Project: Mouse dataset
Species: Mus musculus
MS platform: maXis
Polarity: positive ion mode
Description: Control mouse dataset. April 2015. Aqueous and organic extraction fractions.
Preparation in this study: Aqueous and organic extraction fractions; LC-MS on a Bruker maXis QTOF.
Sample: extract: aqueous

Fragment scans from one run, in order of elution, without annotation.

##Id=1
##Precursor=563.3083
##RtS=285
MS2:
129.101,100.0
110.069,87.5
183.113,84.3
173.127,65.9
227.101,58.1
223.106,55.1
159.087,53.2
201.122,52.0
182.130,48.8
200.138,48.3
217.083,47.3
474.302,46.1
481.266,42.2
186.081,41.4

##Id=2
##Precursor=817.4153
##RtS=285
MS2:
698.460,100.0
120.081,65.0
244.165,54.3
389.250,47.7
470.261,47.4
229.149,41.7
315.163,37.6
229.118,37.0
215.138,35.6
815.447,31.9
569.322,28.1
471.251,27.4
157.132,26.2
276.170,26.2

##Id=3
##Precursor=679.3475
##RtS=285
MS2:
159.091,100.0
129.100,67.4
136.076,58.1
187.143,49.3
622.022,47.6
186.085,41.1
243.134,39.8
188.069,38.5
110.068,37.3
356.170,36.8
157.133,35.6
215.137,35.2
185.092,33.7
561.251,32.4

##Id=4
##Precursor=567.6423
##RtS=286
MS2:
129.101,100.0
183.112,88.9
201.121,76.7
136.073,75.6
243.101,66.9
102.053,56.6
120.080,56.0
186.086,46.9
143.114,46.0
167.084,45.1
185.125,43.8
114.054,41.4
183.147,39.2
202.124,39.2

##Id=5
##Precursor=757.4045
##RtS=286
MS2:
346.105,100.0
459.188,51.5
289.086,46.5
478.782,36.4
757.407,34.6
431.197,33.9
174.058,20.7
347.109,18.2
461.281,16.6
187.106,16.0
213.085,14.8
229.153,14.5
460.190,14.4
326.172,13.9

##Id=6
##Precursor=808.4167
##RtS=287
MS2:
185.129,100.0
157.138,72.5
298.213,52.0
231.100,48.3
120.077,43.7
358.158,40.3
330.173,38.4
208.115,37.7
328.185,37.7
215.137,36.0
514.273,36.0
441.263,35.3
243.138,35.0
531.297,35.0

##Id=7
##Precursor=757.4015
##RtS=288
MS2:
346.105,100.0
289.083,43.5
459.192,35.4
528.314,22.9
431.193,21.8
213.085,21.1
744.459,20.0
757.398,19.7
240.134,18.3
258.146,17.5
174.058,16.8
478.775,16.7
229.149,16.1
329.179,15.6

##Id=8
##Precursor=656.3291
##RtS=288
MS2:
244.165,100.0
146.062,43.3
187.145,28.9
129.101,27.4
229.117,24.7
303.100,23.4
215.136,23.4
102.055,23.2
174.056,22.9
143.080,22.6
120.081,21.3
300.155,19.7
392.146,19.6
201.121,18.9

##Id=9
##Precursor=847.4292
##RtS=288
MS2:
532.284,100.0
731.352,73.1
283.179,72.1
129.102,69.8
402.157,67.8
201.123,66.2
229.116,46.0
260.087,45.4
732.354,43.8
312.155,41.7
331.121,35.1
515.245,33.8
577.280,33.4
631.356,31.1

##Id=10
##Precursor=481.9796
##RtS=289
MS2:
130.064,100.0
120.079,85.8
110.070,70.5
159.092,57.8
199.180,55.4
129.100,50.9
136.075,48.8
217.129,41.5
328.224,41.0
170.060,39.6
171.072,38.0
243.111,34.0
175.118,31.6
215.101,30.7

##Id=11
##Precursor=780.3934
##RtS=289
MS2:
463.195,100.0
334.154,48.5
306.157,46.9
175.088,36.5
127.089,32.1
197.127,28.3
675.350,27.6
562.268,26.7
213.086,25.9
465.207,24.7
357.176,24.3
201.121,24.2
120.080,23.7
201.142,22.0

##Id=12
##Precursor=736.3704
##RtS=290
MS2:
136.072,100.0
201.124,63.7
315.173,62.9
129.103,62.7
263.144,54.5
628.334,51.8
297.156,49.9
629.357,46.2
644.020,42.1
199.177,40.4
531.288,39.5
173.129,37.5
214.084,37.5
197.125,37.0

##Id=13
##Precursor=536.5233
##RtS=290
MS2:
129.101,100.0
159.113,69.8
120.081,67.2
173.127,45.4
186.122,43.1
195.085,39.5
159.091,34.3
130.066,29.3
201.124,29.0
167.092,28.7
226.117,28.5
308.168,27.5
217.136,26.7
187.106,26.0

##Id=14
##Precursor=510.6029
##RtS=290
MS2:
129.102,100.0
110.070,55.8
201.123,54.5
120.080,44.5
171.116,42.1
171.146,42.1
435.178,42.1
185.167,37.4
197.128,36.1
136.076,35.8
187.143,35.3
213.163,35.0
227.093,33.9
229.123,33.9

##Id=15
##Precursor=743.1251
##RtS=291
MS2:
628.340,100.0
136.075,65.7
314.672,40.1
629.337,36.3
201.123,33.8
531.287,29.0
175.118,27.8
630.336,18.3
315.173,16.8
155.082,16.1
185.091,14.8
716.358,13.8
611.318,13.7
716.863,12.7

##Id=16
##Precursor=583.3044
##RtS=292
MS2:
136.076,100.0
110.070,70.3
129.100,64.7
187.144,59.4
226.117,56.9
197.130,44.9
183.148,43.8
259.112,40.6
159.113,39.9
245.129,37.5
467.241,35.0
120.080,34.1
201.124,33.4
410.180,33.2

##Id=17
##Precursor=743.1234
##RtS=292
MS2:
628.338,100.0
136.075,73.3
314.673,43.9
629.345,40.1
155.081,27.6
201.123,24.2
175.118,22.9
344.149,21.3
531.289,20.0
129.101,17.1
315.177,14.7
273.130,13.3
229.117,12.2
361.178,12.2

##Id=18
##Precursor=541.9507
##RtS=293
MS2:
136.074,100.0
229.119,72.1
278.154,67.1
129.102,62.8
201.122,58.8
147.113,51.5
120.080,50.2
104.052,40.3
159.090,33.8
130.085,30.9
132.080,29.2
156.100,29.1
260.143,27.1
143.118,26.6

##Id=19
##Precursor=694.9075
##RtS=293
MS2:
199.180,100.0
227.176,100.0
120.080,88.0
328.221,83.9
147.111,76.7
136.075,65.2
129.102,55.5
215.138,54.0
201.124,48.1
159.092,47.6
173.126,46.6
294.181,45.8
188.110,40.2
143.117,38.4

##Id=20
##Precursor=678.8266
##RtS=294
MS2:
129.101,100.0
171.149,93.4
451.197,81.4
155.082,67.2
136.075,63.7
314.171,63.6
452.204,59.8
199.180,55.0
120.081,50.3
302.153,49.7
199.146,48.3
276.160,48.3
201.123,47.2
297.128,43.7

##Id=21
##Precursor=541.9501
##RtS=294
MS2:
136.075,100.0
120.082,67.1
129.101,62.6
175.118,54.7
104.053,51.5
278.151,51.5
201.124,46.6
229.121,38.1
110.071,37.9
127.088,29.6
215.139,29.2
147.112,28.0
141.102,26.9
217.132,26.7

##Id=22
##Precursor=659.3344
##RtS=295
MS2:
173.128,100.0
201.121,51.5
316.150,39.3
587.350,30.9
274.188,21.2
129.101,19.5
474.265,18.2
175.117,12.9
219.078,12.4
247.074,12.3
132.103,10.9
229.119,10.5
197.127,10.0
286.141,9.7

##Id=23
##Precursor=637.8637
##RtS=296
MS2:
227.174,100.0
199.180,79.6
326.244,44.8
159.091,33.3
136.076,30.5
129.102,23.2
185.162,21.3
171.147,20.2
228.178,19.3
215.136,17.8
344.184,17.3
284.139,16.3
175.118,15.9
387.195,15.4

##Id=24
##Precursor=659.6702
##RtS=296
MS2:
173.127,100.0
316.151,41.3
201.122,36.1
274.189,24.0
129.102,23.7
587.346,21.9
175.119,21.0
474.264,15.0
120.081,14.1
110.070,13.0
229.119,12.1
217.083,12.0
243.134,11.4
185.129,11.2

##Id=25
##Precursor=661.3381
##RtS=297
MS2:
173.128,100.0
201.122,54.1
316.150,37.6
129.102,22.0
243.136,20.6
175.120,19.8
274.187,18.9
219.080,18.4
587.348,13.5
226.119,12.2
286.133,11.6
185.128,11.2
419.124,11.0
474.270,10.8

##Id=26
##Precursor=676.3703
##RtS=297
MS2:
676.373,100.0
197.128,64.0
312.155,61.1
187.144,56.7
169.132,53.4
233.127,49.4
459.221,43.8
362.171,41.6
120.080,40.1
354.212,37.5
215.139,34.4
175.118,33.6
136.075,33.3
129.102,30.4

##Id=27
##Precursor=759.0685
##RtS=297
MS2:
173.127,100.0
201.123,67.4
129.102,29.2
215.136,20.3
159.091,20.0
235.112,15.9
428.181,15.1
120.080,14.9
204.132,14.5
243.130,13.9
226.155,13.8
187.067,13.7
500.240,13.5
757.329,12.5

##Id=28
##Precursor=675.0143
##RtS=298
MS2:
197.128,100.0
312.155,74.2
169.133,61.1
129.102,58.3
215.138,52.8
120.079,50.0
187.144,49.7
362.168,45.8
459.224,45.0
175.119,38.8
354.210,35.1
136.075,31.2
244.126,29.2
431.227,29.0

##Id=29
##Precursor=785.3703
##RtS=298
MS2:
229.154,100.0
129.101,80.0
136.075,71.0
287.156,64.5
173.128,47.1
405.202,43.1
201.123,42.6
642.350,38.4
227.175,35.3
283.138,34.8
777.424,34.8
627.279,34.6
315.151,33.6
183.112,32.9

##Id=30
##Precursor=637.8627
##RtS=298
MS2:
227.174,100.0
199.180,69.7
129.104,65.9
201.125,51.2
136.076,49.2
183.114,49.0
344.183,47.8
110.069,36.8
120.079,36.0
155.081,35.4
175.118,35.2
233.160,35.2
183.149,34.2
306.144,34.2

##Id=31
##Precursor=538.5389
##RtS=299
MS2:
136.075,100.0
157.097,80.3
175.117,67.1
129.102,57.8
205.099,57.1
402.281,55.5
200.139,55.3
197.129,43.3
110.071,39.8
187.144,37.8
158.094,36.4
198.086,36.4
215.137,36.4
183.111,36.3

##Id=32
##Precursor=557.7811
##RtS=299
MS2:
120.080,100.0
129.101,88.3
110.071,68.1
136.075,60.4
225.100,39.4
183.148,37.1
233.158,35.4
258.144,31.4
201.123,30.9
257.143,30.3
102.055,28.4
431.232,27.4
217.083,27.1
294.179,26.9

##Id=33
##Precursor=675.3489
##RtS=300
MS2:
312.156,100.0
129.101,99.6
197.128,89.1
169.133,75.9
110.070,73.5
187.144,71.4
120.079,57.7
233.127,45.6
215.139,44.7
175.119,42.3
200.143,40.7
617.261,40.1
136.076,39.7
201.123,39.7

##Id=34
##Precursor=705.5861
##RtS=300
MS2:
129.101,100.0
120.081,85.4
159.076,75.4
104.054,60.2
187.070,43.1
110.072,42.8
136.077,40.9
183.108,40.6
102.054,39.6
217.080,39.5
331.162,35.2
644.346,33.5
226.122,33.3
215.140,32.4

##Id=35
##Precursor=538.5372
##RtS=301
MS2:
129.104,100.0
120.081,79.5
175.120,73.4
136.074,67.5
402.285,47.3
244.128,44.8
215.129,44.6
199.105,43.4
170.056,39.2
221.131,39.2
128.107,38.2
157.098,37.9
328.192,32.5
260.107,31.8

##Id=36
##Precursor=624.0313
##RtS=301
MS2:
622.029,100.0
540.005,11.3
477.988,4.9
558.015,4.5

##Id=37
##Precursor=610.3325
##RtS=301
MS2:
129.102,100.0
131.082,75.4
199.180,45.9
260.199,44.1
120.079,42.0
147.114,41.5
110.072,38.9
169.133,37.8
159.074,36.1
258.144,35.5
215.140,34.4
201.123,33.2
299.168,32.6
141.099,31.1

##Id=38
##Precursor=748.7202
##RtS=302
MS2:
185.164,100.0
213.158,63.8
407.192,57.7
371.194,51.6
129.102,47.6
242.148,38.6
243.135,32.8
340.196,29.0
185.088,28.6
746.377,27.8
215.138,25.4
212.103,24.2
186.171,23.7
326.242,21.9

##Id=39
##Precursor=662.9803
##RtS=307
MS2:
230.115,100.0
119.081,70.7
120.081,69.6
110.071,65.3
431.238,39.8
195.076,39.5
518.271,37.6
136.076,36.1
314.137,34.2
225.097,33.0
171.113,30.7
572.220,29.1
294.180,29.0
443.178,28.6

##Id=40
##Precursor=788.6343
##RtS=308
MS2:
136.075,100.0
462.259,60.1
480.279,57.2
337.254,46.1
502.260,41.5
538.279,37.2
159.091,35.3
110.071,33.1
660.066,31.6
355.258,30.6
148.005,29.2
243.106,28.2
539.283,28.2
659.561,26.4

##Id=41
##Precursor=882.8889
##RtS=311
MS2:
572.216,100.0
501.178,75.0
643.255,48.9
388.098,47.7
473.187,42.5
462.265,34.8
756.331,33.3
389.103,30.6
158.043,28.5
502.185,24.7
573.216,22.9
811.297,21.7
231.060,21.2
201.124,18.7

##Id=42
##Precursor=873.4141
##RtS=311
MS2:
572.221,100.0
501.179,70.9
215.137,56.4
388.093,45.9
643.247,43.6
463.271,42.9
462.258,34.2
389.099,30.1
480.272,28.7
337.257,27.8
185.127,27.5
647.865,26.2
473.188,26.1
126.021,24.1

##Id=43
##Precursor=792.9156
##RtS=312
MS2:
480.277,100.0
126.021,94.7
462.264,71.7
518.220,63.7
536.231,57.0
500.212,50.7
481.280,49.3
337.251,49.1
538.278,42.9
463.267,35.3
355.262,29.2
501.215,23.3
319.243,21.1
519.220,19.9

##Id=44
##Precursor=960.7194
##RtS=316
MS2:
832.153,100.0
831.897,94.0
831.648,92.7
832.401,70.1
120.080,52.5
831.399,44.0
832.656,38.1
147.114,27.8
129.103,27.4
827.638,26.3
737.863,22.8
536.262,21.8
130.084,21.3
685.432,18.7

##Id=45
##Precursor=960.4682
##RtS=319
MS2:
831.647,100.0
831.899,96.9
832.148,93.9
120.080,70.1
831.391,69.3
832.400,62.0
129.101,40.3
832.653,32.7
147.110,25.3
832.906,25.2
558.238,21.0
552.231,18.4
460.248,18.2
793.432,18.2

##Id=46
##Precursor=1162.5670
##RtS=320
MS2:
732.320,100.0
845.411,77.7
601.223,57.8
1045.490,53.8
1162.571,51.7
734.320,38.2
704.316,37.2
619.237,36.5
714.303,35.5
705.320,34.8
733.326,32.4
478.265,32.1
898.432,31.3
229.118,29.3

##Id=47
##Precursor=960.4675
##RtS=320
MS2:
831.894,100.0
831.648,97.3
120.079,77.8
832.149,51.9
832.405,47.9
129.101,40.4
831.399,39.2
832.658,29.0
278.151,22.0
159.089,20.8
136.074,20.7
788.402,18.5
261.124,18.4
240.134,17.0

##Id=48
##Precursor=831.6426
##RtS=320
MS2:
120.079,100.0
129.102,65.8
831.637,30.9
260.101,28.2
136.077,25.6
240.132,23.3
187.142,23.1
263.104,21.4
159.090,19.1
478.262,17.5
172.110,16.2
403.155,16.2
661.371,16.0
278.156,15.6

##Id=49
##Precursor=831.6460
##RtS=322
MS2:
120.080,100.0
129.102,61.5
831.651,45.8
197.131,39.6
159.092,38.5
650.874,33.5
169.134,33.3
136.075,30.8
223.109,29.1
263.103,28.7
651.380,25.8
251.102,24.7
173.127,23.7
147.112,21.4

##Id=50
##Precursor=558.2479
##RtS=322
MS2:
558.247,100.0
120.081,18.0
538.226,14.9
555.257,14.2
130.064,11.6
129.097,11.5
197.131,11.1
253.099,9.8
213.088,9.5
187.139,9.5
136.071,9.3
311.209,9.3
183.145,9.1
405.138,9.1

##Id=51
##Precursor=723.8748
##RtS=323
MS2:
171.114,100.0
136.076,76.4
129.102,62.5
147.116,41.1
185.095,39.2
215.138,37.9
187.142,34.3
216.097,33.6
126.022,32.8
132.079,32.5
143.117,31.5
542.269,31.1
102.052,30.4
228.136,29.8

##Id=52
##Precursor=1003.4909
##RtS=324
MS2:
394.204,100.0
214.115,82.0
412.219,73.8
493.272,68.9
973.455,62.5
442.277,54.1
896.928,47.8
897.448,45.3
120.082,44.8
129.101,42.7
1003.497,41.4
686.360,38.6
494.278,38.2
298.179,37.8

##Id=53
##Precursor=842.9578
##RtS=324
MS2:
485.309,100.0
750.397,65.9
750.902,47.6
217.134,42.2
129.101,41.3
226.117,33.9
260.106,30.2
245.128,28.5
187.145,26.8
751.403,26.0
486.310,22.9
159.093,20.0
120.080,19.2
215.140,18.4

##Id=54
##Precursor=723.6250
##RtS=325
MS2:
129.102,100.0
136.074,80.3
723.629,65.1
171.114,61.0
112.089,58.3
201.122,55.8
120.079,52.8
159.092,49.0
231.098,38.8
201.085,34.5
366.154,33.8
215.135,33.1
143.118,32.9
189.085,31.5

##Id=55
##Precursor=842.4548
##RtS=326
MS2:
129.102,100.0
485.308,72.9
260.105,67.8
750.896,50.4
215.140,47.7
187.143,47.6
750.407,47.5
217.132,41.8
120.079,36.1
159.091,32.4
226.118,30.7
201.123,27.1
751.401,26.4
584.370,24.6

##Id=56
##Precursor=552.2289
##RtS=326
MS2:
552.227,100.0
534.213,15.4
110.074,9.7
129.102,6.3
225.092,6.3
113.073,5.6
195.112,5.6
498.192,5.5
130.101,5.5
186.125,5.3
158.093,4.9
197.102,4.8
524.242,4.6
170.060,4.2

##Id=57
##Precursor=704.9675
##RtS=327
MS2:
129.102,100.0
260.105,78.6
136.074,76.9
120.079,50.7
187.144,48.8
215.140,46.5
149.075,43.1
669.407,42.9
173.129,42.0
668.902,35.9
214.155,34.4
110.071,33.9
197.132,33.6
186.124,32.7

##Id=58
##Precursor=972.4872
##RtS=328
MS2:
643.255,100.0
572.214,88.9
501.181,77.1
388.100,40.6
756.336,36.9
644.258,34.6
473.194,28.5
757.346,25.5
573.224,23.8
855.406,20.3
645.253,19.1
129.103,17.7
502.190,16.6
256.164,13.4

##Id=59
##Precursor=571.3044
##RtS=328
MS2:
129.103,100.0
136.074,62.1
171.076,57.7
217.081,47.0
110.070,43.0
167.081,42.6
243.132,41.2
197.128,36.7
275.207,30.0
189.085,28.8
431.208,28.8
357.179,28.4
441.189,28.1
104.057,27.9

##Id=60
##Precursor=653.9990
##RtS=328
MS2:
129.101,100.0
110.069,60.4
136.076,58.6
120.080,56.7
260.106,49.1
195.086,44.5
175.118,39.8
187.143,39.1
215.137,37.9
359.152,35.2
226.116,34.9
284.127,34.1
104.053,33.1
209.090,32.6

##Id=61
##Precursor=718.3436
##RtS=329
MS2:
129.100,100.0
240.136,75.8
159.092,68.1
120.080,59.6
201.123,53.0
228.135,51.9
173.128,45.0
215.135,45.0
227.120,44.7
187.143,42.7
197.127,42.2
203.110,39.3
258.107,38.8
136.074,37.8

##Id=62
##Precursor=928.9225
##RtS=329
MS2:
159.091,100.0
129.101,93.4
130.062,47.4
244.090,35.1
622.367,33.4
120.079,31.8
473.228,29.4
181.100,28.7
262.115,28.7
104.051,28.6
542.741,26.6
316.130,25.9
226.087,25.3
260.109,25.3

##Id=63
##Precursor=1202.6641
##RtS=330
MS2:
774.394,100.0
429.270,79.1
318.179,46.3
645.357,44.5
775.404,42.2
1202.673,40.6
280.167,31.3
430.272,29.8
532.284,26.1
675.332,25.4
1071.558,25.4
558.316,24.0
604.300,21.6
399.226,21.0

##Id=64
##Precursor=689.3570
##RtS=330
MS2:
632.373,100.0
129.101,98.1
159.110,86.0
159.090,68.7
110.072,59.6
120.079,57.7
173.126,51.6
136.075,48.5
187.144,48.0
217.131,44.1
187.106,42.1
169.101,39.8
245.130,39.0
201.123,38.8

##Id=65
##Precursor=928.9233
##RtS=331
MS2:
129.100,100.0
136.075,72.6
159.091,54.2
515.249,49.3
226.120,45.8
215.143,45.0
110.074,42.3
104.052,41.2
350.128,40.1
201.119,38.7
129.062,37.1
130.067,36.9
587.299,36.6
226.076,35.5

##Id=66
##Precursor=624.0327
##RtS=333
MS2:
622.029,100.0
540.006,12.6
477.991,5.4
558.015,4.8

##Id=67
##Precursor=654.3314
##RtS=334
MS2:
129.101,100.0
136.075,49.2
187.144,30.6
159.091,30.5
601.366,27.5
186.120,24.9
214.116,23.5
120.082,20.9
104.052,20.3
110.073,20.3
201.128,20.0
200.143,19.9
215.142,19.4
197.128,18.2

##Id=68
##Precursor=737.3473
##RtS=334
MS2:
136.075,100.0
129.102,90.5
159.092,68.3
110.070,63.8
120.079,57.2
183.145,24.6
124.087,23.7
157.095,23.1
240.136,21.7
173.092,19.8
119.049,17.2
655.290,16.7
661.358,16.4
213.160,16.3

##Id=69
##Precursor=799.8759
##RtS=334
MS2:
129.101,100.0
136.076,47.8
159.092,44.6
120.080,43.6
110.069,32.1
240.137,29.3
121.081,28.9
201.121,25.6
226.113,24.3
215.139,23.0
104.052,22.8
167.078,22.2
155.083,22.1
228.131,21.1

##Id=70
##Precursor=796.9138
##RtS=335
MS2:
129.102,100.0
120.080,99.0
136.074,51.5
143.116,37.5
173.089,32.6
240.134,31.7
159.086,29.4
185.092,28.4
173.126,27.2
260.136,26.9
586.294,24.3
169.095,23.1
226.124,22.1
272.158,21.3

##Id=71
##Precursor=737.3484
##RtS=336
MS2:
136.074,100.0
129.102,68.0
159.092,66.1
120.080,65.1
110.071,49.6
130.065,45.2
201.122,36.2
187.142,27.4
170.060,24.5
243.133,20.4
215.140,20.2
233.091,20.0
171.113,18.5
173.128,16.8

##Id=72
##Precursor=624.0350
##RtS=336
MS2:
622.029,100.0
540.005,13.9
477.989,4.9
558.018,4.4

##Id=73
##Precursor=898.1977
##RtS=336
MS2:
129.101,100.0
320.119,62.8
120.081,59.6
231.094,59.0
143.082,56.1
110.073,54.7
191.086,50.2
219.081,48.2
101.069,42.6
592.283,42.2
302.135,40.6
530.217,40.6
203.106,36.1
136.075,34.5

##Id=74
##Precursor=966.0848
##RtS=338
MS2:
296.198,100.0
129.102,68.4
244.165,56.4
159.091,49.5
183.110,48.4
623.344,46.2
385.244,42.9
524.281,42.5
839.480,42.0
130.060,39.6
736.435,39.4
201.124,37.7
966.075,37.5
325.192,36.4

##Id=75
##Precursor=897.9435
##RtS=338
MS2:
129.101,100.0
120.081,55.7
136.075,54.4
159.090,41.7
592.278,38.6
201.123,37.5
645.330,35.1
552.232,34.6
187.081,33.5
471.243,32.7
260.106,30.9
298.169,29.8
276.165,29.0
219.075,28.7

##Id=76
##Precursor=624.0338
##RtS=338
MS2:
622.029,100.0
540.005,14.0
477.989,5.2
558.016,4.4

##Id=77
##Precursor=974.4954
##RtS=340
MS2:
251.101,100.0
504.247,69.5
364.182,63.9
197.128,60.3
173.130,51.3
341.216,51.3
129.101,49.2
212.105,48.2
159.089,47.9
270.107,42.6
263.137,40.3
120.077,40.0
970.519,37.7
223.109,37.2

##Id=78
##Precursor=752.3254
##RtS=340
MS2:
120.080,100.0
202.084,96.7
129.101,88.0
136.076,77.8
110.070,75.0
263.102,66.1
320.157,56.9
159.092,56.1
320.126,55.4
216.096,52.8
260.106,51.0
219.112,50.2
201.122,45.1
242.148,40.6

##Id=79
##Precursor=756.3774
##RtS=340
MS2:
120.079,100.0
159.090,78.3
129.100,74.0
173.130,47.9
136.077,42.1
201.122,41.9
235.104,40.0
186.129,37.9
197.124,36.0
260.105,31.9
228.135,31.5
215.141,31.0
183.110,30.6
199.180,30.2

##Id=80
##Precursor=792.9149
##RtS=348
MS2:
462.265,100.0
500.212,43.2
463.268,35.5
337.252,27.8
480.273,27.3
554.246,23.5
538.280,18.6
319.243,16.8
501.215,11.3
518.221,10.9
520.269,10.3
502.254,10.1
560.261,10.0
126.020,9.1

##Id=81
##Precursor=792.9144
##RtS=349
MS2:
462.265,100.0
500.212,42.0
337.252,41.4
480.274,32.5
463.270,27.5
554.245,26.8
538.280,20.6
518.222,19.3
319.240,17.8
338.254,15.0
501.218,13.4
464.263,12.3
395.257,10.8
520.268,9.9

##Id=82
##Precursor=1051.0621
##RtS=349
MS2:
462.265,100.0
538.278,86.8
463.268,30.5
337.252,29.2
480.277,26.1
520.268,23.6
498.287,21.3
502.256,15.7
539.282,14.8
464.264,12.0
500.217,11.3
481.273,10.0
825.001,9.6
540.271,8.5

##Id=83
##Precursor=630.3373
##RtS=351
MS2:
185.165,100.0
110.070,76.2
414.177,54.7
120.080,51.3
218.152,42.8
229.097,42.5
213.158,35.7
342.184,35.3
267.112,32.5
529.200,32.3
470.232,29.7
343.193,29.2
571.286,27.6
317.220,27.2

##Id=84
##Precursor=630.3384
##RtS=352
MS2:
185.164,100.0
120.079,97.9
414.182,96.3
110.072,81.9
229.103,80.9
554.242,65.6
529.201,56.8
147.112,55.6
129.100,54.2
201.105,52.5
212.104,45.4
444.259,38.1
153.106,37.9
173.129,37.5

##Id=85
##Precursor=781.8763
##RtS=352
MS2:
462.264,100.0
173.128,86.5
129.101,61.1
337.251,56.9
538.278,46.6
463.272,40.0
227.144,37.1
502.254,35.1
136.074,34.5
480.276,33.5
120.081,33.0
520.266,32.7
201.123,32.3
464.266,32.3

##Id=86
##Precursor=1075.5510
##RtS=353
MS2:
560.260,100.0
462.267,84.9
561.262,53.3
538.280,52.4
554.245,39.7
484.245,38.1
480.272,25.7
520.267,24.8
300.111,23.4
208.064,22.8
413.260,22.5
463.270,21.8
464.264,21.6
319.240,20.6

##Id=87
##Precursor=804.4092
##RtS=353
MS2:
462.268,100.0
337.252,49.7
129.103,44.5
463.269,36.9
319.242,33.0
209.131,31.4
215.137,28.3
227.140,26.1
554.238,24.7
187.106,19.7
187.143,19.2
146.062,18.1
143.081,17.0
126.022,16.7

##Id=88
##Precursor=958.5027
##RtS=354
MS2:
462.265,100.0
129.102,91.9
342.130,88.2
554.243,86.0
288.101,80.1
120.081,76.4
187.145,76.4
234.123,71.1
825.006,69.8
146.061,66.3
337.251,59.7
717.440,57.6
185.128,52.5
216.095,51.4

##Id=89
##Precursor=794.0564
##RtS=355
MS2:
173.127,100.0
316.150,58.6
201.122,42.6
473.282,39.8
129.101,24.7
767.877,18.9
219.079,16.5
175.118,15.8
419.120,15.7
174.132,15.6
768.384,12.2
171.077,11.8
732.353,11.7
229.116,11.4

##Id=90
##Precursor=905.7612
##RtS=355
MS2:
129.101,100.0
462.270,76.5
228.135,63.4
136.075,50.3
824.499,49.1
337.249,48.4
159.089,46.1
120.081,43.6
756.429,42.7
183.147,41.0
187.146,38.9
216.096,38.7
554.245,37.6
174.060,36.6

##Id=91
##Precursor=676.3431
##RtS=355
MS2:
159.111,100.0
187.107,75.7
129.100,57.4
120.082,34.9
173.127,24.0
160.111,23.9
188.106,23.1
110.069,22.3
136.078,22.0
240.127,22.0
231.125,19.6
266.159,18.8
215.135,17.5
324.128,17.3
